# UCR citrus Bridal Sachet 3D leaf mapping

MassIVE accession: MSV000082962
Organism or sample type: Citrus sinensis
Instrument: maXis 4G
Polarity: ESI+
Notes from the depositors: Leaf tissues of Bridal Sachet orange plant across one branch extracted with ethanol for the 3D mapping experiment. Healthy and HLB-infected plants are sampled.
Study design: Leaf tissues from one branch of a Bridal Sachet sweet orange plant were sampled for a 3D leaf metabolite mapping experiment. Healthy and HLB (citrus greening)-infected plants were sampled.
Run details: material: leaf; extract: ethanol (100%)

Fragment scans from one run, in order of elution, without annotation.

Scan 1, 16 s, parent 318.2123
109.0264:82 128.0461:86 129.0894:75 144.0695:82 144.1006:999 145.1121:100 160.0887:82 168.0372:89 175.1167:350 176.1199:61 192.9986:82 193.0674:64 199.9744:68 204.0856:103 274.9646:64 295.0276:43 313.0435:50 313.1040:43 318.2109:146

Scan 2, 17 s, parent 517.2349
84.0470:55 93.0541:45 98.0614:47 116.0685:63 117.0784:35 130.0982:59 142.0705:53 157.0461:55 158.0874:57 162.0737:169 175.1171:999 176.1258:39 190.9443:43 190.9866:45 217.9752:45 222.0587:37 263.0497:47 265.0023:33 272.9498:37 278.0035:49 283.0122:45 292.0145:61 306.0254:49 322.0723:55 349.0673:45 381.0061:55 481.1886:39 512.2142:39

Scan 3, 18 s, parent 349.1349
117.0731:65 120.0080:51 130.1009:43 154.9625:43 156.8027:45 157.0099:83 158.0915:57 160.0734:45 173.0572:55 173.1279:47 175.1175:658 176.1301:81 178.0058:69 192.0630:47 201.0978:49 204.1318:47 208.0575:83 235.0702:114 236.0560:79 245.0817:61 245.1359:95 259.0894:57 289.1135:59 290.0880:47 290.1184:85 292.9940:61 341.1132:59 349.1334:999

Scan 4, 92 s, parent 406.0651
118.0371:39 126.9721:31 127.0382:29 134.0406:31 145.0284:313 147.0378:37 149.0525:53 149.0721:73 162.0269:31 177.0552:999 178.0515:104 187.0260:44 199.0364:100 221.0128:33 225.0980:39 233.0221:163 239.0151:24 248.9875:34 251.0268:37 259.1096:53 269.0329:29 285.0279:44 291.0201:33 307.0054:46 310.0410:29 390.1432:54 391.0636:36 404.0968:31

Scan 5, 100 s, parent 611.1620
137.0221:108 177.0561:212 231.1207:122 233.0124:137 298.0706:113 309.0399:108 310.0429:141 323.0650:179 338.0746:198 341.0660:306 342.0699:203 353.0583:184 366.0645:108 371.0555:203 371.0871:122 407.0880:226 437.0852:288 455.0976:113 473.1048:471 491.1262:264 497.1079:189 545.0533:122 556.2142:122 567.2888:108 593.1469:415 594.1536:151 594.2412:137 611.1666:999

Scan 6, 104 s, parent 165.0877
84.9642:62 91.0467:65 105.0322:79 125.0536:75 131.1301:65 143.0061:110 143.9960:96 161.0212:82 165.0871:999

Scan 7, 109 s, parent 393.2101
135.0807:103 144.0158:50 148.0467:59 203.0490:82 213.1556:88 224.1699:47 232.0694:59 233.1182:88 288.9661:47 317.0495:79 318.0606:82 322.0418:82 364.7105:91 393.2129:999

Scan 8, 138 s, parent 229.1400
148.9806:127 189.9554:108 204.9468:63 204.9696:172 205.0137:131 229.1400:999

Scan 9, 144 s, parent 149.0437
131.9685:108 133.0116:432 149.0419:999

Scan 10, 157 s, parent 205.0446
84.0584:128 88.0475:99 105.0333:89 105.0705:432 140.9947:92 141.0317:71 149.0577:71 151.1101:81 158.9973:96 164.1213:64 171.0526:234 177.0466:117 179.0399:71 179.9928:81 183.0122:92 188.1019:142 190.9769:64 195.0197:74 205.0437:999

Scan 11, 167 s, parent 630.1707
85.0275:136 153.0194:147 177.0543:108 178.0567:60 195.0329:69 219.0144:50 243.0208:67 303.0856:999 304.0848:190 328.0451:52 331.0973:145 337.0447:53 344.0132:63 359.0369:128 377.0544:209 378.0596:91 395.0647:168 419.0703:54 421.0655:61 431.1371:59 449.1447:259 465.1428:53 476.1145:649 477.1172:75 483.1243:55 487.1221:83 503.0946:52 630.1705:660

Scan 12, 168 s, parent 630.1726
85.0275:159 153.0175:150 177.0563:119 258.0557:122 263.0510:96 286.0432:170 300.9846:74 301.0706:999 303.0858:507 304.0890:201 313.9654:127 331.0997:110 331.1369:91 332.1048:93 368.0367:96 370.1030:85 375.0296:133 377.0642:195 393.0459:201 395.0569:141 449.1465:76 463.1235:212 465.1411:127 476.1193:266 503.1109:96 557.1138:91 609.1840:243 628.6346:108
